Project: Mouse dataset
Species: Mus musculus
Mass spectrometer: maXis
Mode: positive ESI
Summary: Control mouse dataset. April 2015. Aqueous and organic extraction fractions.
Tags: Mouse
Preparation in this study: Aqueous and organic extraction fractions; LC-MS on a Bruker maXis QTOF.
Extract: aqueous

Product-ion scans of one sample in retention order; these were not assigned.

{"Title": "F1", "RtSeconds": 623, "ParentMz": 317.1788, "masses": [95.080,97.965,119.012,124.988,132.994,137.024,145.034,149.060,165.085,173.002,183.090,186.907,199.061,205.097,209.078,221.084,259.119,263.126,267.126,279.126,285.110,317.180], "heights": [7,6,7,9,6,7,6,6,7,8,7,6,7,6,11,8,9,6,9,6,7,100]}

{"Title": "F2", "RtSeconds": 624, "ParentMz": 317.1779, "masses": [105.072,109.100,110.974,123.117,128.985,155.032,157.031,165.060,167.038,169.050,171.028,185.050,199.056,221.081,227.090,239.098,239.911,245.119,285.170,287.133,291.228,317.178], "heights": [6,6,21,8,7,6,6,6,7,9,10,9,6,7,9,9,6,6,10,6,6,100]}

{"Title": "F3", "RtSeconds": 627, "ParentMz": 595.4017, "masses": [301.205,317.178,318.182,335.189,336.191,341.176], "heights": [8,100,21,57,12,4]}

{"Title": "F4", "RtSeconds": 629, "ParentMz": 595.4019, "masses": [317.178,318.180,319.180,335.189,336.191,341.182], "heights": [100,25,4,57,9,5]}

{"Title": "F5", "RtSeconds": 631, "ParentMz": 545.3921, "masses": [100.969,208.994,233.043,233.229,294.911,302.193,303.053,306.075,314.206,317.178,318.178,321.171,335.191,336.194,341.184,387.210,422.980,425.168,461.266,490.066,519.200,545.394], "heights": [8,7,7,7,7,7,7,7,7,100,19,6,39,16,9,6,7,7,8,6,7,52]}

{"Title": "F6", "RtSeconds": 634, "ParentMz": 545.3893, "masses": [124.995,127.918,149.076,163.040,176.983,217.862,250.125,261.215,284.132,317.178,318.181,335.187,336.188,340.178,370.216,415.129,415.721,418.261,440.901,475.848,487.281,492.227], "heights": [9,10,11,11,10,10,10,9,10,100,30,48,27,10,10,11,10,11,10,10,11,11]}

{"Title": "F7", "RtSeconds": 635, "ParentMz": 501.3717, "masses": [131.086,177.924,184.077,280.094,309.073,317.174,326.912,336.181,340.210,341.187,351.104,369.110,390.066,415.133,435.012,437.052,447.049,478.264,495.717,499.189,499.277,501.372], "heights": [12,12,11,12,12,32,11,13,13,14,17,15,12,18,14,15,12,14,13,13,13,100]}

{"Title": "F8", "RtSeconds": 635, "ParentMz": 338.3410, "masses": [127.990,131.008,142.993,150.025,156.979,167.021,170.993,184.018,190.048,200.997,226.915,252.122,293.176,294.182,295.182,297.168,311.188,312.194,313.207,317.184,329.196,335.186], "heights": [11,21,11,11,18,12,12,13,11,12,12,12,77,23,13,13,100,16,13,22,48,12]}

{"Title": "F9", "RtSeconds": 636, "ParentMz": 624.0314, "masses": [393.971,455.988,477.989,540.006,558.017,622.029,624.036], "heights": [3,3,3,13,5,100,3]}

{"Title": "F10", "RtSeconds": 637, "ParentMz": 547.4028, "masses": [293.178,294.182,311.189,312.193,313.189,329.199,330.203,545.404], "heights": [77,19,100,21,6,41,7,8]}

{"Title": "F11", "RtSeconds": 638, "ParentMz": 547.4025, "masses": [293.178,294.182,311.190,312.192,313.194,329.200,330.204,545.398], "heights": [90,19,100,17,7,41,8,8]}

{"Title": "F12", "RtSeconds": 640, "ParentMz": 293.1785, "masses": [91.050,93.071,97.968,101.041,107.085,110.976,111.080,119.014,121.033,140.018,149.141,165.057,167.137,184.956,187.935,195.067,209.084,224.068,227.096,263.168,273.137,293.178], "heights": [16,16,22,16,25,24,14,15,13,18,16,14,14,14,15,14,14,14,22,15,30,100]}

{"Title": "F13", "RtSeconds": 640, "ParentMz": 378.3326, "masses": [97.099,186.054,201.086,205.076,205.987,210.037,230.163,271.159,293.178,293.229,294.182,295.182,295.209,311.189,311.268,312.193,313.196,329.200,330.205,378.334], "heights": [3,4,3,3,3,3,3,4,69,3,16,3,4,100,3,21,4,37,5,16]}

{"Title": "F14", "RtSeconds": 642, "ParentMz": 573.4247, "masses": [139.114,219.209,223.086,237.221,277.203,278.198,279.204,293.177,295.216,296.211,297.208,299.195,313.222,317.180,318.180,323.197,331.231,335.189,392.156,478.323,535.405,554.420], "heights": [20,22,15,27,34,19,15,21,52,18,17,44,36,100,20,21,21,57,16,17,21,24]}

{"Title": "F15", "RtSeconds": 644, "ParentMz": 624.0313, "masses": [477.989,540.004,558.017,622.028], "heights": [5,11,5,100]}

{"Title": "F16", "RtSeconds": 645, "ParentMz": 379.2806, "masses": [163.039,205.083,223.089,277.137,292.983,293.178,294.182,295.989,299.195,300.195,306.852,311.190,311.246,312.193,313.198,321.726,329.198,330.201,335.216,343.191,348.294,379.278], "heights": [4,6,6,4,4,98,17,6,6,6,4,100,5,34,7,5,37,8,6,5,4,10]}

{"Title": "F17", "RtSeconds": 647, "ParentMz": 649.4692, "masses": [192.063,279.130,293.180,311.189,313.196,318.014,321.210,322.214,339.220,340.220,357.231,358.226,377.230,395.242,396.252,397.142,528.643,540.617,581.218,647.351,647.432,647.480], "heights": [9,10,16,17,9,9,76,22,100,14,24,9,11,28,10,10,10,11,9,11,12,10]}

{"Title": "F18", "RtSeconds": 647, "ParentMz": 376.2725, "masses": [93.069,105.021,111.978,112.030,114.004,131.001,149.006,171.081,185.010,186.992,198.120,223.052,241.124,293.178,294.180,311.190,312.193,313.193,321.221,329.195,339.217,357.230], "heights": [11,13,11,13,12,20,11,12,11,11,13,13,14,92,26,100,39,15,12,44,23,16]}

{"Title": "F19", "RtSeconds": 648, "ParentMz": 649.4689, "masses": [149.134,227.112,280.078,293.177,311.191,312.195,321.211,322.210,329.200,339.221,340.222,357.230,367.192,374.213,379.277,393.695,395.250,441.337,602.374,647.343,647.437,649.461], "heights": [10,11,10,25,21,10,56,16,17,100,11,23,10,16,10,10,13,10,10,10,21,43]}

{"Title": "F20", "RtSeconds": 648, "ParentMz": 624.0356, "masses": [367.194,393.968,477.988,540.006,541.008,558.015,622.029], "heights": [4,4,5,14,3,5,100]}

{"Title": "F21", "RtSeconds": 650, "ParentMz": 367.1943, "masses": [97.967,105.002,145.100,188.008,189.038,191.038,192.044,193.051,197.056,198.037,219.065,231.073,237.076,251.072,257.092,267.090,288.132,299.194,311.186,311.229,339.218,367.194], "heights": [9,10,6,7,5,6,6,8,6,5,6,11,6,5,5,6,6,6,7,5,6,100]}

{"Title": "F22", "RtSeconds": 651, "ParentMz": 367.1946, "masses": [97.967,105.001,105.070,107.014,110.972,121.102,131.015,133.030,169.020,179.034,191.036,192.042,209.051,219.067,227.062,237.077,267.096,281.180,293.180,299.188,311.186,367.194], "heights": [9,11,6,8,7,6,8,8,7,12,10,7,8,9,6,8,6,9,8,8,6,100]}

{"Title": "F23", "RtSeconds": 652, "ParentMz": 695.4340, "masses": [351.216,367.194,368.197,369.204,379.289,385.205], "heights": [10,100,31,11,6,4]}

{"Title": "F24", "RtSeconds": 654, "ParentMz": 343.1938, "masses": [97.968,114.006,119.087,131.086,145.036,149.137,153.018,161.136,171.110,183.028,191.071,195.066,213.076,277.118,303.214,319.193,320.197,321.203,337.204,338.210,339.208,343.195], "heights": [13,8,9,11,10,12,11,10,8,8,11,8,12,8,18,100,25,9,100,17,10,73]}

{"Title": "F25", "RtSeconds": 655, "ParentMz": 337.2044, "masses": [110.977,130.997,143.001,153.019,153.989,154.997,156.986,164.994,167.006,167.037,168.979,169.016,170.995,174.988,179.032,184.990,185.011,189.005,199.026,319.194,320.201,337.206], "heights": [31,19,37,24,20,18,29,20,17,18,16,19,39,24,19,30,43,28,22,76,21,100]}

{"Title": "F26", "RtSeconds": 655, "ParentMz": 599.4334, "masses": [319.194,320.197,321.224,337.205,338.208,355.215,356.217], "heights": [80,18,3,100,22,10,4]}

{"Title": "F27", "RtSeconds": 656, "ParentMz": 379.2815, "masses": [113.985,121.101,126.985,130.996,142.003,155.990,156.994,186.999,197.025,227.060,238.068,239.063,275.067,321.217,335.162,337.163,337.204,338.164,343.195,352.169,377.330,379.281], "heights": [12,11,14,16,15,19,14,12,13,13,14,15,11,14,13,18,23,13,16,14,11,100]}

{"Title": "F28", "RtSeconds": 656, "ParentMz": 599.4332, "masses": [319.194,320.197,337.205,338.209,355.215], "heights": [78,15,100,22,9]}

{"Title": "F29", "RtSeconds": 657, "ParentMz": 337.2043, "masses": [124.985,139.004,140.988,152.990,153.021,157.019,164.995,165.018,167.037,169.010,170.996,172.989,174.988,179.015,185.010,186.984,189.006,197.013,198.999,319.194,320.193,337.205], "heights": [21,18,21,19,26,16,24,23,29,25,52,17,26,19,31,27,23,19,27,100,39,85]}

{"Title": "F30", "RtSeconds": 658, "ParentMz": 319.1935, "masses": [97.967,99.029,110.972,119.086,133.100,147.117,160.102,161.132,165.057,167.143,169.106,178.105,192.085,220.135,222.090,239.095,261.147,271.167,281.157,303.216,304.215,319.193], "heights": [10,5,12,5,6,8,5,9,7,6,6,5,5,5,6,6,5,5,9,6,6,100]}

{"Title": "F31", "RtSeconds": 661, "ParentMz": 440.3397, "masses": [107.084,133.102,135.115,137.093,163.146,175.148,189.163,264.241,279.246,319.193,320.196,321.201,337.205,338.207,339.212,355.212], "heights": [4,5,5,4,4,4,4,4,4,69,20,7,100,24,8,6]}

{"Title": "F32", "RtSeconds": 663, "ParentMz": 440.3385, "masses": [107.079,109.097,110.978,133.098,140.070,165.165,219.109,233.134,239.098,245.225,315.165,319.193,320.199,321.204,322.190,337.203,337.273,338.209,339.216,355.214,356.224,373.208], "heights": [6,7,4,6,4,5,4,4,5,10,4,75,14,12,5,100,7,12,12,14,5,4]}

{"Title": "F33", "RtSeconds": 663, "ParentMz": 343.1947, "masses": [97.100,119.084,121.098,124.992,128.987,135.116,171.035,175.020,189.002,213.090,221.087,255.120,287.239,303.219,319.193,320.196,321.226,322.234,337.204,338.207,339.201,343.193], "heights": [5,7,7,7,5,7,5,6,6,5,6,7,5,10,82,17,12,6,100,16,5,21]}

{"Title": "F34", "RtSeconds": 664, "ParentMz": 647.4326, "masses": [319.193,327.215,343.194,349.212,351.214,361.209,365.192,367.194,368.200,369.208,370.211,385.208,387.223,629.459,630.453], "heights": [8,6,20,3,3,4,3,100,32,35,4,4,5,6,3]}

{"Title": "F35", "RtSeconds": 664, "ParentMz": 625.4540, "masses": [279.234,303.215,321.225,322.227,325.211,327.214,343.194,344.197,345.197,349.212,361.204,362.209,475.995,477.995,521.352,540.006,541.012,558.012,605.450,606.458,622.027,623.031], "heights": [3,5,5,4,6,4,78,21,4,8,20,6,4,6,3,11,4,4,8,4,100,46]}

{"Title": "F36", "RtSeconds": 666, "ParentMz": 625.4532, "masses": [303.217,321.225,325.208,343.194,344.199,345.198,349.212,361.205,362.211,393.969,413.974,455.982,475.995,477.989,540.004,541.008,558.022,605.449,606.452,607.449,622.028,623.033], "heights": [8,13,6,85,18,5,8,19,6,5,4,5,7,10,18,7,9,8,5,4,100,46]}

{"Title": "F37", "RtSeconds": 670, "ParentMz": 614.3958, "masses": [151.024,170.005,236.048,251.078,253.072,255.067,264.089,271.114,277.086,278.092,291.114,296.105,305.111,319.190,334.159,335.166,337.166,337.198,338.203,352.177,369.213,612.414], "heights": [14,23,17,18,16,13,12,12,34,26,21,13,15,38,81,100,25,44,39,14,23,18]}

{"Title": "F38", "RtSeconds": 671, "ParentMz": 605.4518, "masses": [184.072,186.016,223.078,258.107,300.091,305.220,319.199,323.186,323.233,324.191,325.210,326.212,327.227,328.216,331.701,337.205,341.196,343.196,369.205,446.658,603.405,605.456], "heights": [7,4,5,4,4,5,9,5,4,7,100,29,9,6,5,5,16,6,13,5,7,6]}

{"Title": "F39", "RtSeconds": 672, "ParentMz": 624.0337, "masses": [393.970,455.985,475.990,477.988,540.005,558.018,622.029], "heights": [4,4,4,6,13,4,100]}

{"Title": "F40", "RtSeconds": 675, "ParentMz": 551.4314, "masses": [153.125,206.178,239.166,257.245,258.247,275.257,276.721,295.126,295.195,296.198,303.239,313.205,313.259,314.210,315.113,331.214,332.222,333.237,369.347,451.259,478.327,504.271], "heights": [5,6,6,22,8,6,6,6,62,18,6,100,8,26,6,55,14,6,7,6,8,5]}

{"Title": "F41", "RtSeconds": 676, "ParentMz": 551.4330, "masses": [111.078,163.014,186.991,239.236,257.246,275.258,276.217,276.264,285.222,285.799,295.195,296.194,303.234,311.738,313.203,314.206,319.196,331.216,332.216,349.223,376.392,549.290], "heights": [5,7,5,7,22,7,9,8,9,6,100,16,5,5,78,22,8,88,18,8,5,6]}

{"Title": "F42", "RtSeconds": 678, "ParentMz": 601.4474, "masses": [239.239,301.211,302.219,304.221,307.199,325.209,326.211,331.208,343.195,345.209,346.213,347.202,363.219,364.222,365.218], "heights": [4,8,4,3,5,12,5,3,7,100,23,3,41,14,4]}

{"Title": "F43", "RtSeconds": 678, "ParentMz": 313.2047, "masses": [95.084,105.021,107.060,110.101,120.987,127.001,137.099,139.110,150.980,168.062,175.061,184.977,185.040,211.143,233.110,239.181,255.158,279.326,289.153,295.193,296.208,313.203], "heights": [10,12,9,10,9,9,10,10,9,8,9,9,9,9,9,10,9,9,9,50,15,100]}

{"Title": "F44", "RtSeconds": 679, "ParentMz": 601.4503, "masses": [191.107,295.192,301.207,302.217,319.200,325.210,345.043,345.210,345.418,346.212,347.211,363.220,364.225,543.344], "heights": [3,4,9,4,3,4,4,100,3,29,6,37,19,3]}

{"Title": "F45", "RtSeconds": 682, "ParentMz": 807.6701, "masses": [146.980,184.072,295.193,296.198,313.204,314.210,331.215,332.218,465.224,551.430,601.509,603.532,604.543,621.481,623.507,624.495,625.515,626.517,747.489,749.503,750.517,751.522], "heights": [100,55,50,13,51,21,54,15,12,21,10,23,12,11,11,9,61,50,10,59,25,14]}

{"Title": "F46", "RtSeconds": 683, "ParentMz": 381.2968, "masses": [111.053,187.069,223.092,233.116,279.217,295.193,296.196,297.227,299.183,313.204,314.207,315.203,317.200,331.174,331.216,332.218,333.238,342.233,349.219,360.249,361.254,381.296], "heights": [9,9,9,6,13,96,11,12,6,100,27,7,6,6,66,19,7,7,10,15,6,9]}

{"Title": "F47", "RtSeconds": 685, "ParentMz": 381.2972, "masses": [128.983,169.062,179.060,251.118,265.141,279.215,293.191,295.195,296.197,297.224,313.205,314.207,315.203,317.242,331.215,332.219,333.244,342.242,345.207,349.225,360.249,361.253], "heights": [7,8,7,9,7,9,8,96,23,7,100,26,7,8,99,10,11,8,8,7,38,10]}

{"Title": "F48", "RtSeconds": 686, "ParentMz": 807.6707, "masses": [123.117,136.076,146.980,147.985,184.072,185.162,263.235,295.196,313.204,314.207,331.220,466.223,469.244,603.525,604.551,621.466,625.516,626.523,749.509,750.508,751.523,805.564], "heights": [11,10,100,13,95,10,9,25,38,10,39,9,12,19,19,11,98,42,43,33,19,12]}

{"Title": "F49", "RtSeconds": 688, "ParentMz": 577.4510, "masses": [109.108,110.073,125.095,128.982,240.238,280.214,301.207,310.748,319.192,321.211,322.208,323.194,331.218,333.238,337.208,339.218,340.221,346.236,357.230,358.235,441.073,515.248], "heights": [11,9,9,9,9,9,16,10,12,71,15,10,13,12,9,100,24,9,28,14,10,9]}

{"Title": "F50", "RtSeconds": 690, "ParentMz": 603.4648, "masses": [321.210,322.213,323.245,339.220,340.223,341.227,357.230,358.232], "heights": [71,17,5,100,20,3,24,4]}

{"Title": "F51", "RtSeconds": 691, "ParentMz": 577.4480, "masses": [120.971,178.169,197.244,220.984,265.258,295.193,305.227,313.203,321.211,322.208,323.212,331.214,339.221,340.221,341.232,343.255,357.227,437.215,456.197,511.279,545.310,563.311], "heights": [10,10,9,10,9,14,18,11,71,11,14,13,100,42,10,9,13,9,9,10,9,10]}

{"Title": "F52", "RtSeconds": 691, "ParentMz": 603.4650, "masses": [321.210,322.213,339.221,340.222,357.230,358.234], "heights": [66,11,100,21,24,6]}

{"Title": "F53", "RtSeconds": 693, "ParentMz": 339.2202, "masses": [105.001,112.989,130.999,131.086,137.134,145.002,153.021,154.025,169.041,174.991,182.974,185.010,201.005,205.086,209.115,223.092,314.203,321.208,322.214,323.243,324.232,339.223], "heights": [12,9,8,15,11,8,12,8,9,16,9,16,8,7,8,8,10,100,27,8,8,79]}

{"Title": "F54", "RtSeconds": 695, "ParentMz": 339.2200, "masses": [128.987,138.035,138.976,139.118,141.018,142.990,155.010,167.007,173.998,185.007,189.007,189.045,239.088,295.194,309.244,313.201,321.209,322.205,324.215,331.215,333.171,339.219], "heights": [12,10,11,11,11,10,11,11,11,12,14,12,11,15,10,20,79,10,11,17,11,100]}

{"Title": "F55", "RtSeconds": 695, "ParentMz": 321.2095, "masses": [93.073,107.084,109.030,109.103,110.972,111.083,111.118,121.099,125.102,135.116,138.140,143.048,149.134,153.018,167.144,191.071,191.184,198.998,217.140,279.219,283.157,321.212], "heights": [12,17,9,10,14,11,15,28,10,16,11,12,15,11,10,10,9,9,10,10,12,100]}

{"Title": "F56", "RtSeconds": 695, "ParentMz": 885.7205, "masses": [129.098,148.125,227.183,246.100,305.974,321.209,322.210,332.847,339.220,340.224,341.219,343.207,357.227,358.237,423.185,479.236,603.463,604.466,605.469,701.497,703.551,826.516], "heights": [4,3,3,4,3,77,9,3,100,25,7,5,35,8,3,3,26,18,3,4,4,4]}

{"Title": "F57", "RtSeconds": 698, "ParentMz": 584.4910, "masses": [95.082,111.078,150.136,153.066,181.162,210.188,247.240,259.109,284.119,299.138,300.135,305.231,321.209,322.214,327.226,339.219,340.222,357.231,358.224,358.247,506.354,519.266], "heights": [9,10,10,10,9,15,13,9,9,72,9,20,52,12,12,100,28,33,10,13,11,11]}

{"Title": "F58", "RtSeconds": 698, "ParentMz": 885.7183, "masses": [321.210,322.213,323.212,339.220,340.224,341.226,357.232,358.234,602.413,603.464,604.470], "heights": [80,19,3,100,18,5,31,8,3,36,5]}

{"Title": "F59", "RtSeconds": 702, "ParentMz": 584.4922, "masses": [153.123,153.909,241.124,265.248,267.157,269.138,281.121,299.139,300.141,301.202,321.211,322.214,327.235,339.220,340.222,341.228,341.246,343.232,357.234,358.228,388.213,558.021], "heights": [12,10,9,11,10,9,9,28,13,15,50,22,13,100,32,9,14,9,41,10,9,11]}

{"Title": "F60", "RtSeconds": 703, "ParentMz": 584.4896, "masses": [124.122,149.133,171.146,195.173,246.238,247.246,283.165,299.139,300.140,301.216,303.085,305.230,321.207,321.837,322.213,323.233,339.221,340.224,341.225,343.217,357.233,362.249], "heights": [11,15,10,15,11,14,11,10,13,10,10,11,86,11,38,12,100,29,15,12,28,10]}
